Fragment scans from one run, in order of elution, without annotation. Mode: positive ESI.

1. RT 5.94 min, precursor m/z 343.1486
341.2107 2
341.1849 2
320.0941 1
315.1784 4
303.6712 2
303.1440 3
301.1639 2
297.1476 4
295.7555 2
266.9505 2
264.0819 3
249.0873 2
242.0409 2
241.9232 4
230.0964 4
164.0803 16
163.9131 3
163.1593 1
163.0749 100
163.0443 3
145.1180 3
106.0402 2
105.0315 11
95.0864 2
91.0550 4

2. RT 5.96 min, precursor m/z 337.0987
335.2158 47
319.2324 68
313.1840 88
312.8774 59
310.9079 62
299.0697 65
293.2197 56
288.1572 85
283.0551 50
280.1143 88
271.1546 47
222.1132 68
214.0408 68
213.1676 56
209.1135 74
193.1175 62
187.1479 38
183.0836 100
178.1033 71
177.1266 82
171.1012 53
150.1314 53

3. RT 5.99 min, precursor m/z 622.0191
622.0243 100
620.3809 23
619.3746 35
619.3113 28
614.3127 19
611.8522 21
597.3337 23
586.1240 22
528.2802 29
491.1396 22
477.9886 27
453.7137 20
450.9776 19
432.7643 30
407.1985 24
390.9597 28
389.3036 25
370.1118 26
363.8324 36
350.9571 37
325.2339 29
321.2346 28
319.1856 22
294.1064 19
283.1718 27
279.1880 23
271.0163 19
267.9401 28
255.1771 37
248.1260 20
245.9225 21
245.2047 28
229.9268 22
226.9080 29
169.1010 28
137.1363 34

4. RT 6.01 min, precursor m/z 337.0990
337.1034 100
335.2217 12
335.1852 17
321.1559 14
313.1867 26
302.0969 23
294.0379 9
291.1017 15
288.9007 24
287.2276 15
279.8870 27
277.1517 12
274.8391 17
273.0954 14
260.1606 11
256.0652 16
252.1257 20
223.1437 14
210.1452 19
209.1159 25
109.1009 20
90.9777 24

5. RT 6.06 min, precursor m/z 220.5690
219.0638 14
218.0745 17
215.0231 100
214.9975 17
209.2604 11
209.0675 24
203.0983 19
200.9837 13
197.0177 47
196.9751 11
194.9818 16
180.0861 8
178.1219 15
165.1648 13
163.9845 14
163.0728 10
160.9900 15
148.9867 17
105.0344 57

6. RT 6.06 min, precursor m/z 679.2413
663.4126 13
661.4136 13
652.5726 16
636.0884 15
609.7517 14
608.9947 14
527.2280 13
508.3017 13
506.7494 12
493.7258 12
439.2229 13
391.2401 12
367.1440 21
366.1418 64
366.0891 13
365.1391 100
338.2082 13
338.1061 13
337.1579 13
337.1039 50
337.0628 15
335.2156 16
335.1845 25
319.2027 15
319.1770 13
316.6934 12
309.1686 13
291.2010 12
279.1652 18
239.0572 14
238.1497 14
225.1120 15
213.1822 12
208.1154 16
184.0739 14
177.0894 12

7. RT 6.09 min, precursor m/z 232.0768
221.0727 17
220.1055 6
219.0150 13
218.0717 17
217.7864 17
217.0347 18
216.0120 13
215.2020 6
215.0764 7
215.0243 77
209.0582 16
207.0567 4
204.9814 17
203.1153 17
202.0184 13
197.0131 26
196.9863 19
185.9239 27
179.0024 36
163.0759 16
160.9948 25
131.1036 11
106.0358 27
105.0765 14
105.0333 100
104.9929 14
104.9010 14

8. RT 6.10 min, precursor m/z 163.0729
163.0753 100
119.0815 4
106.0378 7
105.1010 4
105.0704 5
105.0321 81

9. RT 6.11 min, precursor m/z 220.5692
219.0342 12
218.0697 17
216.0265 12
215.0235 100
213.0280 23
210.0665 23
209.0609 19
204.9985 15
200.8453 20
197.0125 66
194.0179 13
189.0077 14
181.0038 15
179.0038 54
165.9976 13
164.9601 6
163.0728 21
162.9938 17
160.9877 45
105.0350 86
87.0438 10

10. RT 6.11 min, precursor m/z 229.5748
227.9594 20
225.9913 19
220.0315 17
219.0312 17
219.0106 11
217.0287 19
215.0216 14
213.2199 18
209.0653 29
197.0152 19
178.0102 14
107.0804 27
106.0349 23
105.0340 100

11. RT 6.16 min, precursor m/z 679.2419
677.3903 16
677.3195 10
647.9659 11
647.3932 10
617.3823 10
601.8791 10
513.1122 10
500.2649 14
486.2534 9
468.1954 10
453.3282 11
437.0840 10
405.2361 10
391.2515 12
375.1770 9
371.1971 16
367.1408 11
366.1374 36
365.1852 12
365.1367 100
361.1520 9
356.2187 9
339.2487 9
338.0394 9
337.2067 19
337.1029 40
337.0609 12
336.2148 10
335.1493 9
283.1788 13
273.1748 10
247.2048 12
231.1455 12
184.0440 10
183.1077 11
121.1001 8

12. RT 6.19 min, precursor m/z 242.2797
239.1277 62
232.1124 77
226.1738 47
190.9977 56
179.0078 47
176.0149 74
171.0984 94
144.9908 79
105.0581 100

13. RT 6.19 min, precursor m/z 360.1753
360.1724 13
343.1812 15
343.1553 11
342.8234 14
322.7000 6
313.9418 17
305.2832 26
300.1345 14
288.8842 10
279.9174 14
251.0900 9
250.0844 15
231.1455 10
226.9591 9
163.8900 7
163.1846 9
163.0754 100
152.1167 12
105.0315 43

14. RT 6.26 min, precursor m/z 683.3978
681.4410 100
681.4262 32
681.4064 68
680.9284 35
667.5328 48
665.5687 38
662.3154 32
645.9911 34
643.9630 45
641.8624 38
613.4159 47
549.1824 38
525.7165 31
523.2446 35
502.3567 34
497.3299 43
484.2929 39
481.2561 40
456.2464 34
438.2177 48
437.1636 35
414.9840 32
407.2194 35
382.2287 35
363.2141 32
363.1800 35
338.1093 48
311.2029 34
304.1156 34
303.1682 56
287.1473 43
251.1692 40
167.1080 39
107.9684 32
105.0725 42

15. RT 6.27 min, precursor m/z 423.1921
421.2523 53
411.9834 62
399.2057 57
397.3496 34
390.3031 43
389.6974 60
362.8347 13
351.1928 28
324.1078 55
321.1425 66
305.1723 43
297.1267 51
293.1379 55
290.9020 72
287.1339 38
281.2287 70
278.2277 45
263.2282 28
263.1927 49
245.2239 51
239.0264 34
236.0920 34
231.1185 72
227.0764 100
225.1479 57
225.0493 53
211.1430 36
211.0648 68
180.9691 30
176.9093 77
125.0571 43
99.0793 38

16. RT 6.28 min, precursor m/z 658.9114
656.4261 73
651.0016 59
650.9363 57
646.9937 76
643.3719 57
638.7985 86
637.3698 63
631.1957 63
630.2654 57
621.3976 80
524.2883 57
475.2678 55
469.3299 92
451.2380 71
435.9985 63
429.2454 63
371.8385 57
352.1825 69
333.2129 57
303.0399 63
292.2395 100
253.1552 59
229.0674 65
227.1304 63
223.1294 57
221.1290 63
208.1413 61
207.0681 63
179.1040 59
177.1080 69
173.1549 69
166.0926 80
133.0845 67
131.0626 69
127.1503 69
122.0687 57

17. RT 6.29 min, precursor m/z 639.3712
637.4008 62
637.3731 60
636.8984 100
636.3951 64
631.3148 62
631.2747 60
587.5425 84
585.3434 60
584.3176 69
576.8272 96
558.3103 87
539.2720 69
480.1943 78
467.2347 73
459.2025 84
453.7478 76
420.7845 73
419.2418 71
407.2267 62
381.2915 60
375.1902 82
363.2495 62
356.2373 60
355.7263 60
293.2124 58
288.1534 62
287.1435 60
257.1010 60
257.0640 67
244.1239 58
237.0841 60
231.1182 58
177.1078 98
166.0924 64
135.0848 58
89.0600 64

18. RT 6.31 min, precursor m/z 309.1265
291.1668 89
278.9254 100
275.1599 43
265.2156 76
263.1860 51
263.0794 62
251.2290 78
245.0647 84
237.1150 43
221.8816 43
209.0529 70
175.0941 57
141.0943 27

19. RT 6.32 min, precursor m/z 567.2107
565.3470 45
564.7855 50
564.3596 69
557.6240 55
533.2910 48
523.2532 48
518.3857 57
502.2402 62
486.3281 45
462.3834 64
446.3380 57
446.2034 52
445.1794 50
425.1755 50
415.2190 52
403.1422 43
400.8543 45
381.2751 43
371.9803 60
357.1478 48
349.1206 52
347.0977 50
319.1930 43
311.2659 52
307.1826 64
287.0324 45
281.1416 62
271.2199 76
256.1709 60
235.1503 57
223.1084 95
188.8735 69
173.1338 100
171.0308 83
147.0845 74
95.0912 60

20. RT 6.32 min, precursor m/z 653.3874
653.3967 100
651.3755 11
617.3874 13
608.6747 12
546.0456 11
528.3540 12
493.3272 11
467.1834 11
445.2490 13
442.1909 13
439.2059 11
435.1170 13
390.2359 11
369.2400 11
368.1417 15
365.1418 11
339.2525 17
338.2189 12
337.1026 17
335.1385 11
327.1946 13
312.9336 14
307.2664 13
295.1665 11
280.2141 16
279.0618 11
275.0807 13
264.1723 12
239.1586 11
233.0661 12
227.1362 13
225.1208 14
184.0735 22
171.1141 12
167.1053 12
104.1090 11

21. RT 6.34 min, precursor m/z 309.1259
299.1454 82
288.0558 73
279.2251 100
263.2023 67
252.9429 85
216.9965 58
209.1164 61
185.0262 67
181.0870 48
167.0693 91
165.1597 67
155.1802 61
121.0981 70
116.9829 73

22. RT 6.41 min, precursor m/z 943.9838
943.9966 100
935.2717 18
895.4537 17
818.5527 18
812.4506 19
806.4956 27
805.0371 19
789.4447 17
773.3678 17
755.0630 17
752.3403 17
743.1589 21
709.4138 20
705.4041 17
665.4087 16
659.1460 16
644.9380 21
643.3712 24
631.4302 28
563.3380 19
544.4272 18
527.1278 16
499.3833 17
491.2592 26
488.2447 32
474.8159 20
469.2776 19
455.3785 21
447.1250 17
433.2122 16
421.2383 17
415.2839 15
369.0630 16
341.2066 27
311.2167 18
211.1312 17

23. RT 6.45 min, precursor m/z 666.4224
666.4317 100
664.4689 19
664.4127 10
663.5198 10
663.4617 19
663.3557 12
662.8839 16
657.8175 11
656.3320 10
640.2282 11
587.3933 17
511.2645 12
484.2224 16
483.3813 10
462.2747 14
461.3220 10
444.1823 10
438.3382 11
409.3477 15
389.2687 17
385.2127 14
379.1122 11
365.1863 16
341.1956 10
333.2017 11
309.0984 11
232.1853 12
231.0184 11
225.1059 12
219.1167 9
207.1366 11
201.1559 15
185.0759 15
184.0730 89
173.1547 16
137.0572 12

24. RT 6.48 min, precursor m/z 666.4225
666.4305 91
664.4655 15
664.3917 12
663.5160 12
663.4623 60
663.3962 13
657.3880 13
622.3650 12
618.8376 12
584.7509 12
577.3199 11
572.3019 16
535.3206 14
493.3004 13
483.7926 15
469.2817 11
461.3260 12
439.7316 14
423.2843 12
423.0876 11
392.2406 12
367.2873 12
339.1752 14
337.1025 12
329.8836 18
303.1435 11
299.1106 12
281.2216 13
253.9952 12
253.1009 14
185.0758 12
184.0714 100
184.0358 16
154.0904 13
135.0872 19
109.1031 11

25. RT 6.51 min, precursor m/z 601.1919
599.3117 29
582.1005 20
578.0667 28
568.1124 20
556.2419 22
553.0948 22
503.3428 20
503.1284 23
482.1646 25
479.5095 29
479.1602 100
455.2636 29
421.1490 20
415.1741 22
401.2569 20
382.1230 21
381.0966 52
380.9832 22
366.1419 23
350.1667 25
346.2388 29
336.7370 24
332.7691 32
323.1794 31
319.2213 29
319.1679 30
297.0991 36
287.0997 20
279.2314 20
277.1719 29
235.1410 25
234.0825 31
233.0767 48
217.1899 26
166.1309 21
113.0573 30

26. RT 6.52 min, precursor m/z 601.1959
601.2028 100
599.3830 24
598.8146 19
583.3602 20
582.3698 20
581.3130 18
557.1677 23
546.4922 34
528.2852 28
504.7469 14
483.2148 19
482.7946 25
482.3265 16
479.1608 32
469.3120 20
446.2159 20
444.0478 25
435.2539 23
415.2554 30
381.0922 16
375.1634 17
371.2508 18
361.2087 18
335.2295 29
327.2089 25
321.9313 36
305.1023 24
257.1599 18
243.1045 20
241.0842 20
233.0843 17
228.1879 24
209.1162 26
143.1001 24
135.0756 27
115.1142 30

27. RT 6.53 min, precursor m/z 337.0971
335.2149 97
319.6770 100
319.2819 69
306.1781 83
237.8883 76
237.1977 66
225.8564 90
134.9946 62
129.0909 76
109.0990 55

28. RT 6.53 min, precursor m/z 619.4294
619.4351 100
617.4203 6
617.3525 7
605.7939 8
602.1184 9
599.9116 8
558.0236 6
546.2921 7
540.2855 7
540.0264 11
530.5717 10
524.2283 7
518.0183 8
507.2959 9
462.1948 9
427.2187 14
412.1729 6
409.2831 6
407.3314 9
395.2084 6
391.1923 7
387.1928 7
384.2516 9
355.2121 8
337.1721 10
331.9559 10
322.2744 11
321.1385 12
295.2074 8
289.9615 6
271.1674 7
265.9457 8
191.0968 8
162.1711 8
161.1001 11
95.0474 10

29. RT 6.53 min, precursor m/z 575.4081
575.4114 100
573.3602 9
557.3416 11
547.1116 12
545.8127 10
507.1568 14
499.5924 11
493.4067 15
481.3429 9
479.3003 12
439.2683 12
431.6964 12
430.2495 11
429.2792 11
426.1491 11
411.2273 14
406.8693 10
386.2138 13
371.1664 12
365.2813 10
337.1355 11
332.8745 9
330.8574 9
328.0560 12
325.2521 11
321.1278 12
315.2028 9
282.1074 11
269.1118 11
268.8962 9
263.1956 9
261.1126 22
207.1195 9
205.1466 12
163.0726 9
145.0531 17

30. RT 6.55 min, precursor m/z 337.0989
335.1820 100
319.2249 44
300.9837 62
295.1902 59
291.0884 54
256.8182 33
218.8984 72
200.1571 79
142.9429 51

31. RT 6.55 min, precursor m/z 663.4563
663.4656 100
661.4536 10
661.3802 8
660.9467 8
646.4067 11
643.4012 8
625.4193 10
621.3271 8
606.3674 10
605.4141 11
605.3135 10
547.5167 10
539.3045 7
528.7932 9
517.2026 9
491.1531 11
488.2885 11
478.6944 7
461.2789 16
457.3353 14
438.0544 10
392.7575 7
389.1978 8
371.2468 7
367.2937 10
367.2631 13
353.1319 8
335.1783 10
299.1450 7
279.2047 10
279.1182 7
209.1593 10
185.0964 8
184.0682 11
167.1026 13
137.0991 11

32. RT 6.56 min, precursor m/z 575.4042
575.4089 100
573.6653 6
573.4052 10
572.4639 7
570.3265 12
565.1638 7
560.2744 5
556.2841 7
552.3644 11
542.5003 7
535.8184 7
533.2814 6
515.3022 7
499.0005 8
479.6970 7
473.3067 7
429.3286 7
400.2323 6
352.1484 7
347.2067 7
337.2415 8
337.1025 7
335.1820 7
321.1420 8
319.2284 6
316.2253 7
313.8641 9
293.2076 6
273.2636 16
262.0595 8
193.0896 11
183.1103 5
173.1337 6
161.1354 8
133.0901 8
124.1144 5

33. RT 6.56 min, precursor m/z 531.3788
531.3860 100
529.3585 13
528.2576 8
507.5155 14
503.8746 4
497.3159 10
497.2359 8
488.0377 20
481.2773 6
449.2877 8
404.0622 7
401.2209 16
401.1651 8
385.2202 9
368.8777 13
367.2097 9
365.7762 9
347.1992 5
342.2336 9
324.7530 7
315.2982 10
313.1729 15
309.1647 12
306.8440 15
301.0977 13
293.1920 12
291.1972 10
277.0791 9
251.0994 12
250.9006 12
239.0630 11
217.1517 16
201.1614 9
173.1363 12
144.9068 13

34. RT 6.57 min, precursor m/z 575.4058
575.4095 100
573.3995 7
573.3728 6
573.3209 10
563.3423 10
560.3072 10
554.3364 6
543.2843 7
517.3157 6
509.3790 7
483.2607 6
468.8373 8
426.2146 9
410.9081 6
401.1849 7
400.3557 8
395.2240 8
393.2509 8
387.2553 7
385.2827 6
377.9069 6
360.2138 6
342.0345 7
333.0051 7
313.2751 6
296.1044 7
283.1685 6
271.2557 7
265.1375 8
262.0497 6
254.0681 7
253.1547 6
247.1201 10
229.1303 7
195.1344 7
135.0987 7

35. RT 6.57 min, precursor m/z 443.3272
441.2236 51
440.3790 62
432.9757 100
427.3542 49
421.2012 51
421.0664 76
419.1801 46
412.8319 65
409.2667 70
381.2630 54
377.2142 54
351.1288 70
347.1732 68
328.2217 51
327.1979 78
309.1471 57
277.0624 76
255.0849 57
229.0760 84
183.2046 59
177.0918 38
149.1348 86
93.0677 84

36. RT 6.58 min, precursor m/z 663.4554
663.4630 100
661.3868 6
660.6188 10
643.5475 7
636.6348 8
627.4377 9
609.8146 10
591.4395 8
548.3650 6
529.3610 11
494.3314 8
489.2834 7
481.2946 7
475.3407 7
459.3177 11
457.3224 7
455.3017 6
429.0975 9
405.2198 7
400.2162 6
397.7261 9
366.1723 8
365.1555 8
362.8341 8
349.2021 8
323.1113 11
321.1241 8
320.2325 9
318.2115 8
275.1894 6
231.1696 7
205.1608 8
191.1022 8
189.1307 9
185.1315 10
109.0719 13

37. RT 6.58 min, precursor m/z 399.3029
399.3084 100
397.2894 8
397.2616 17
391.7279 14
388.0513 24
370.8401 23
357.1625 16
341.1071 21
330.1983 16
323.0934 14
314.9056 17
281.0111 19
269.0529 24
265.0791 12
263.1341 20
262.9855 14
246.2193 19
225.0609 14
221.1434 19

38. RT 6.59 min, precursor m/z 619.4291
619.4384 100
617.3306 9
585.8740 6
558.3908 9
539.9988 6
537.8629 6
537.2766 6
527.8644 10
520.0057 6
480.7186 9
469.3252 8
455.9823 6
451.3546 6
439.3019 10
432.2844 9
425.1920 7
415.3286 8
413.9752 7
393.9783 6
381.7808 7
374.0304 8
351.9581 8
327.1568 9
309.9498 9
279.2149 7
279.1517 7
274.9321 12
269.9424 9
257.1888 12
239.0971 10
225.1627 10
212.9756 7
210.9258 6
197.1203 9
183.0269 7
178.0048 6

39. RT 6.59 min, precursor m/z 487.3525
485.3454 46
485.2747 92
484.9852 36
473.7404 69
469.8258 100
467.3470 51
453.3453 79
449.2628 36
449.1868 59
385.9401 46
363.2519 69
356.9221 51
332.9655 69
313.1979 44
291.0275 44
288.0252 85
281.0448 46
254.0747 54
235.1962 62
189.9177 59
177.1662 72
175.0941 67
165.1238 67
164.0303 74
134.1215 54
133.0856 90
117.0927 51
89.0564 74

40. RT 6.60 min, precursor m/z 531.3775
529.3585 76
528.8715 55
507.4980 79
507.3051 100
498.4672 74
497.8227 55
491.3212 58
491.1490 71
486.7982 50
483.7799 79
470.3526 71
463.1246 92
451.5112 74
450.8428 55
447.3105 79
428.8876 50
425.3275 47
425.1468 82
423.1617 76
421.7495 47
387.3655 68
386.2140 61
381.2946 42
353.2407 58
341.2325 61
275.1038 66
268.9323 76
255.0947 79
231.0639 53
227.1393 63
199.0937 47
177.1291 76
174.0942 79
125.0971 47
123.1204 47
99.0475 84

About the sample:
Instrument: maXis
Method: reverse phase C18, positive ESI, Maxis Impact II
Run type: blank
Dataset: Lululemon clothes study
Repository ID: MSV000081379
